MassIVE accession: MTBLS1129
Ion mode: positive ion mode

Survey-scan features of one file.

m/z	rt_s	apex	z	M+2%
171.099	18	4.5e4	2	-
110.006	18	2.6e5	-	-
128.017	18	2.1e5	-	-
123.037	18	6.0e4	1	14
223.987	18	5.7e4	-	-
111.007	18	3.5e4	-	-
112.005	18	3.4e4	-	-
130.085	19	2.0e5	1	-
147.111	19	5.1e4	-	-
288.920	19	4.8e4	-	-
191.075	20	2.2e5	1	-
207.050	20	1.4e5	-	-
343.025	20	1.2e5	1	6
327.052	20	9.1e4	-	-
219.080	20	6.3e4	-	-
546.988	20	5.0e4	-	-
223.023	20	4.6e4	-	-
359.000	20	4.2e4	-	-
304.894	20	3.4e4	-	-
242.926	20	2.2e5	-	-
258.896	20	1.6e5	-	-
446.889	20	1.5e5	-	-
462.861	20	1.5e5	-	-
226.948	20	1.3e5	-	-
378.900	20	1.1e5	1	-
394.873	20	9.5e4	-	-
158.963	20	9.0e4	-	-
122.922	20	8.9e4	-	-
478.836	20	7.3e4	-	-
430.913	20	6.5e4	-	-
530.849	20	6.4e4	-	-
514.876	20	6.0e4	-	-
598.837	20	6.0e4	-	-
582.867	20	5.8e4	-	-
362.925	20	4.9e4	-	-
734.814	20	4.8e4	-	-
666.827	20	4.7e4	-	-
200.039	20	4.5e4	1	-
190.910	20	4.3e4	-	-
718.840	20	4.1e4	-	-
650.853	20	4.0e4	-	-
802.802	20	3.7e4	-	-
410.847	20	3.4e4	-	-
235.056	20	1.4e5	-	-
251.029	20	4.1e4	-	-
223.944	21	3.9e4	-	-
296.066	21	6.3e5	1	5
280.092	21	3.7e5	-	-
222.028	21	4.4e4	-	-
175.119	21	7.1e5	1	-
203.051	21	5.5e5	1	-
206.054	21	8.2e4	-	-
156.074	21	4.0e4	-	-
110.069	21	3.3e4	-	-
104.106	22	9.1e5	1	-
184.072	22	5.4e5	1	-
130.048	22	1.6e5	1	-
162.110	22	5.1e5	1	-
219.047	22	2.9e5	1	-
365.107	22	1.1e5	-	-
148.058	22	3.9e4	1	-
118.086	22	3.4e5	1	-
98.983	22	1.6e5	-	-
132.076	22	1.2e6	1	-
146.115	22	5.4e4	-	-
116.069	23	6.5e4	1	-
427.095	23	5.9e4	1	9
90.053	23	5.6e4	-	-
144.101	23	1.2e6	1	-
160.131	23	8.8e4	1	-
360.225	23	8.2e4	-	-
192.157	24	3.4e4	1	-
204.123	24	8.9e5	1	1
134.115	24	4.5e4	1	-
177.956	26	7.6e4	-	-
214.917	31	1.1e6	-	-
84.958	31	1.1e6	-	-
186.922	31	2.2e5	-	-
298.042	31	1.2e5	-	-
232.927	31	1.0e5	-	-
279.093	31	7.2e4	-	-
316.051	31	4.3e4	-	-
169.037	33	1.6e5	-	-
174.992	33	1.5e5	1	1
219.017	33	1.3e5	1	-
204.126	34	6.9e5	1	-
134.118	34	6.4e4	-	-
123.056	34	6.5e5	1	-
133.032	35	1.2e5	-	-
150.059	35	5.2e4	-	-
137.047	36	1.8e6	1	-
159.027	36	1.5e5	1	-
220.999	36	6.5e4	1	-
153.041	41	2.1e5	1	-
141.958	43	3.5e4	-	-
202.180	45	3.6e5	1	-
329.030	50	4.1e4	1	4
267.059	51	8.8e4	1	-
136.076	51	3.4e5	1	-
165.054	51	2.7e5	1	-
